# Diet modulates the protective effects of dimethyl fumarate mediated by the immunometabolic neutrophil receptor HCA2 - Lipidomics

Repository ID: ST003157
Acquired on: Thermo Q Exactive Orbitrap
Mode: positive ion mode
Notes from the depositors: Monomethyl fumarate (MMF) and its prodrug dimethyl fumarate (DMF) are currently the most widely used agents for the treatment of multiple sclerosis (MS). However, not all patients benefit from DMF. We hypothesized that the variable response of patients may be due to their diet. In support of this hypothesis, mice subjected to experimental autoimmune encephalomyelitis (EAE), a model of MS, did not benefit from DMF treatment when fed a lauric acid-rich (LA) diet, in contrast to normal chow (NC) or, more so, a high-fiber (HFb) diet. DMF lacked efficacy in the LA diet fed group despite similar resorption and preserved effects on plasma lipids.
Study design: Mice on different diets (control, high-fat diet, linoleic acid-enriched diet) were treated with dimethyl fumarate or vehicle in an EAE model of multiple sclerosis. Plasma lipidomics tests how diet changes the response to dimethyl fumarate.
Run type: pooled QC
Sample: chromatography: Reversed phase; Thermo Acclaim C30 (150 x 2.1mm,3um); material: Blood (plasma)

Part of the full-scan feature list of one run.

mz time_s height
822.636 868 3.6e6
548.561 868 7.4e5
1099.902 868 5.6e5
832.620 868 4.1e5
553.503 868 3.9e5
401.341 868 3.8e5
827.576 868 3.3e5
712.488 868 3.0e5
548.647 868 2.5e5
704.558 868 2.3e5
894.557 868 2.0e5
607.390 868 1.9e5
734.470 868 1.7e5
531.477 870 9.1e6
1078.973 870 7.9e6
782.605 870 3.8e6
591.495 870 2.8e6
535.472 870 9.8e5
663.453 870 9.6e5
492.441 870 8.8e5
479.409 870 6.8e5
844.618 870 3.5e5
359.330 870 3.3e5
690.508 870 3.2e5
962.721 870 3.2e5
576.534 872 1.6e6
792.631 872 7.8e5
756.590 872 6.4e5
1121.964 872 5.4e5
685.551 872 5.0e5
770.648 872 3.1e5
744.590 872 1.8e5
586.541 872 1.8e5
775.935 872 1.8e5
589.530 872 1.7e5
986.721 875 5.7e6
748.621 875 3.4e6
821.650 875 2.4e6
730.574 875 1.7e6
1147.982 875 1.6e6
1484.919 875 1.2e6
640.623 875 1.0e6
1506.901 875 6.2e5
889.639 875 6.1e5
1008.703 875 5.5e5
1501.945 875 5.1e5
313.273 875 5.0e5
752.639 875 3.9e5
1030.684 875 3.7e5
957.626 875 2.7e5
1025.614 875 2.0e5
693.543 875 1.7e5
753.486 875 1.7e5
577.518 877 6.5e6
612.556 877 3.5e6
1212.034 877 7.5e5
662.572 877 6.9e5
752.557 877 4.0e5
685.499 877 3.4e5
774.540 877 3.3e5
627.534 877 2.8e5
622.612 877 2.1e5
806.605 879 5.6e6
667.526 879 2.1e6
828.588 879 1.2e6
1238.050 879 1.0e6
617.585 879 8.7e5
665.586 879 7.4e5
1173.999 879 6.7e5
850.571 879 6.4e5
719.557 879 3.8e5
816.609 879 3.8e5
854.660 879 3.7e5
972.733 879 3.6e5
838.592 879 3.6e5
986.546 879 2.5e5
564.498 879 2.4e5
918.557 879 2.4e5
833.638 879 2.3e5
714.602 879 1.8e5
603.534 882 8.4e6
638.571 882 6.5e6
850.667 882 5.4e6
1228.029 882 3.9e6
656.582 882 3.7e6
1163.976 882 1.9e6
339.289 882 1.3e6
1264.065 882 8.6e5
659.500 882 7.4e5
621.546 882 3.5e5
711.514 882 3.3e5
994.716 882 2.5e5
864.606 882 1.7e5
1254.044 884 8.3e6
649.479 884 5.7e6
411.346 884 5.1e6
439.378 884 4.2e6
702.495 884 1.8e5
774.636 886 7.3e6
802.573 886 1.3e6
796.618 886 1.2e6
1259.997 886 7.1e5
794.642 886 6.0e5
780.589 890 5.9e6
971.640 890 2.9e6
1456.202 890 2.4e6
798.637 890 1.6e6
1039.628 890 1.5e6
893.623 890 1.3e6
872.649 890 8.6e5
961.611 890 5.2e5
1175.605 890 4.2e5
850.630 890 4.0e5
770.604 890 3.5e5
1054.645 890 2.7e5
1189.618 890 2.3e5
1122.633 890 2.2e5
1242.003 892 4.9e6
846.632 892 3.9e6
851.637 892 3.5e6
1716.328 892 2.9e6
1275.998 892 2.8e6
1446.181 892 2.5e6
836.165 892 2.5e6
828.643 892 1.9e6
776.592 892 1.6e6
1649.846 892 1.5e6
920.642 892 1.3e6
1309.990 892 1.2e6
917.669 892 1.0e6
1659.308 892 9.9e5
1995.952 892 9.5e5
1231.514 892 8.9e5
1637.329 892 8.9e5
1593.266 892 8.5e5
467.408 892 7.9e5
1284.492 892 7.2e5
1588.610 892 6.2e5
1244.504 892 6.1e5
872.732 892 5.9e5
904.153 892 5.8e5
1343.986 892 5.7e5
1171.786 892 5.5e5
1141.426 892 4.5e5
1784.319 892 4.3e5
895.626 892 4.2e5
937.648 892 4.1e5
780.552 892 3.9e5
1180.668 892 3.8e5
820.618 892 3.2e5
862.629 892 3.1e5
718.610 892 3.1e5
1029.597 892 2.1e5
1506.899 895 8.6e6
876.683 895 3.8e6
962.719 895 3.5e6
1182.274 895 1.3e6
744.625 895 1.2e6
795.674 895 1.1e6
1577.620 895 1.1e6
935.591 895 8.4e5
869.656 895 6.6e5
1528.882 895 6.5e5
1635.319 895 5.8e5
985.656 895 5.5e5
1378.481 895 5.5e5
898.666 895 5.3e5
2321.583 895 4.8e5
984.701 895 4.3e5
1270.982 895 4.1e5
988.630 895 4.0e5
897.635 895 3.4e5
1654.320 895 3.1e5
732.588 898 1.8e6
585.429 898 9.9e5
1107.616 898 8.9e5
775.935 898 6.5e5
591.571 898 6.1e5
1466.907 898 5.4e5
1482.216 898 4.8e5
782.649 898 4.3e5
1053.643 898 4.3e5
602.587 898 3.5e5
1041.633 898 3.1e5
1121.632 898 3.0e5
914.619 898 2.5e5
654.566 901 1.0e6
431.388 901 7.2e5
1625.285 901 5.4e5
429.372 901 4.4e5
664.587 901 4.0e5
838.629 904 5.9e6
994.725 904 1.4e6
906.617 904 1.0e6
864.644 904 6.2e5
890.663 904 4.4e5
1281.840 904 3.6e5
828.678 904 2.3e5
1604.314 904 2.0e5
812.614 907 5.8e6
842.662 907 2.3e6
643.527 907 2.2e6
1622.330 907 1.4e6
880.601 907 9.8e5
819.695 907 7.4e5
616.564 907 6.9e5
1430.186 907 6.0e5
891.661 907 4.2e5
823.158 907 4.0e5
576.571 907 3.7e5
1601.360 907 3.3e5
778.573 907 2.7e5
1003.583 907 2.2e5
1098.589 907 2.1e5
897.590 907 1.9e5
1030.601 907 1.9e5
787.572 907 1.9e5
771.643 907 1.7e5
877.639 910 5.0e6
756.591 910 1.5e6
945.627 910 1.4e6
1596.312 910 1.1e6
1013.613 910 1.1e6
894.628 910 7.5e5
825.622 910 6.6e5
1081.600 910 6.2e5
750.576 910 4.9e5
867.609 910 4.1e5
810.154 910 3.8e5
962.616 910 3.7e5
1027.631 910 3.5e5
1569.271 910 3.4e5
959.641 910 3.3e5
962.544 910 3.3e5
909.573 910 3.0e5
933.716 910 2.8e5
1216.495 910 2.5e5
1095.620 910 2.3e5
974.606 910 1.9e5
1614.236 910 1.8e5
846.719 910 1.7e5
800.554 910 1.7e5
782.607 912 6.9e6
641.587 912 1.7e6
804.587 912 1.4e6
823.637 912 1.0e6
826.569 912 8.6e5
854.668 912 4.3e5
1149.590 912 3.9e5
670.634 912 3.6e5
601.516 912 3.4e5
894.560 912 3.1e5
861.687 912 2.8e5
1592.252 912 2.5e5
769.657 912 2.5e5
668.596 914 2.4e6
1619.327 914 1.7e6
659.523 914 1.4e6
839.700 914 1.2e6
628.603 914 1.0e6
646.614 914 6.0e5
1649.307 914 3.8e5
890.623 914 3.4e5
1012.736 914 3.0e5
836.616 914 2.2e5
1478.270 914 2.2e5
1632.308 914 1.8e5
630.619 917 5.7e6
811.686 917 4.4e6
892.681 917 1.7e6
669.543 917 1.1e6
1642.340 917 9.5e5
612.608 917 8.9e5
900.652 917 5.9e5
648.629 917 2.9e5
915.664 917 2.2e5
1104.616 917 1.7e5
685.538 919 1.5e6
1368.386 919 1.0e6
680.584 919 7.8e5
1036.627 919 3.1e5
774.602 919 1.8e5
519.442 919 1.7e5
988.736 919 1.7e5
1217.825 920 2.2e5
1196.847 920 2.1e5
996.744 922 8.2e5
529.463 925 3.8e6
555.582 925 4.1e5
766.657 928 6.2e6
784.668 928 5.4e6
671.524 928 3.0e6
604.604 928 2.7e6
758.608 928 2.6e6
666.568 928 1.9e6
569.455 928 1.1e6
617.588 928 8.6e5
545.458 928 7.4e5
780.590 928 6.3e5
473.400 928 5.4e5
642.581 928 5.0e5
586.593 928 4.7e5
694.599 928 4.0e5
874.634 928 3.9e5
802.573 928 3.8e5
687.497 928 2.8e5
1010.612 928 2.3e5
602.589 928 2.2e5
870.559 928 2.0e5
690.508 928 1.7e5
970.728 930 1.7e6
654.641 930 4.7e5
992.710 930 2.4e5
866.664 933 2.5e6
695.560 933 3.9e5
669.621 933 3.5e5
888.647 933 3.4e5
872.652 933 2.1e5
835.667 935 6.8e6
906.261 935 3.8e6
868.680 935 1.7e6
903.656 935 1.5e6
850.669 935 1.4e6
971.645 935 5.9e5
1039.632 935 4.6e5
864.686 935 2.6e5
562.521 935 2.1e5
1175.607 935 2.0e5
631.528 935 1.8e5
1107.619 937 2.9e5
900.687 938 2.5e5
685.438 939 6.1e5
935.733 939 5.9e5
870.688 939 2.6e5
1079.901 941 4.7e5
551.445 941 2.0e5
1498.940 943 5.2e5
1520.922 943 2.7e5
1515.966 943 2.3e5
618.581 943 1.9e5
750.409 944 2.2e5
688.624 946 1.5e6
593.600 946 1.4e6
666.642 946 1.3e6
615.582 946 9.0e5
808.624 946 5.7e5
842.666 948 3.3e6
827.704 948 3.1e6
789.687 948 1.5e6
972.746 948 6.7e5
849.686 948 6.1e5
784.625 948 4.3e5
864.648 948 3.8e5
946.730 948 3.5e5
811.668 948 3.0e5
992.765 948 2.4e5
917.674 948 2.1e5
648.630 948 1.9e5
1014.748 948 1.8e5
832.667 950 9.3e5
656.598 950 6.4e5
752.622 950 4.9e5
792.672 950 2.3e5
616.606 950 2.3e5
810.688 950 1.8e5
634.616 950 1.7e5
619.604 954 4.0e5
705.502 954 2.5e5
662.608 957 1.7e6
640.626 957 1.4e6
622.615 957 2.7e5
804.649 959 3.6e5
833.711 961 1.1e6
684.651 961 6.6e5
820.664 961 5.5e5
902.702 961 5.2e5
846.706 961 5.2e5
746.607 961 4.7e5
874.669 961 3.1e5
889.690 961 2.9e5
808.662 961 2.7e5
733.596 961 2.5e5
677.549 961 1.9e5
796.623 961 1.8e5
780.673 961 1.8e5
891.655 963 3.4e6
959.643 963 1.2e6
1027.630 963 9.4e5
1095.618 963 6.5e5
630.580 963 4.0e5
1163.606 963 3.8e5
881.626 963 3.7e5
855.694 963 3.3e5
1109.634 963 2.6e5
839.639 963 2.4e5
1231.592 963 2.4e5
973.658 963 2.2e5
797.629 963 1.8e5
996.743 963 1.8e5
1177.622 963 1.7e5
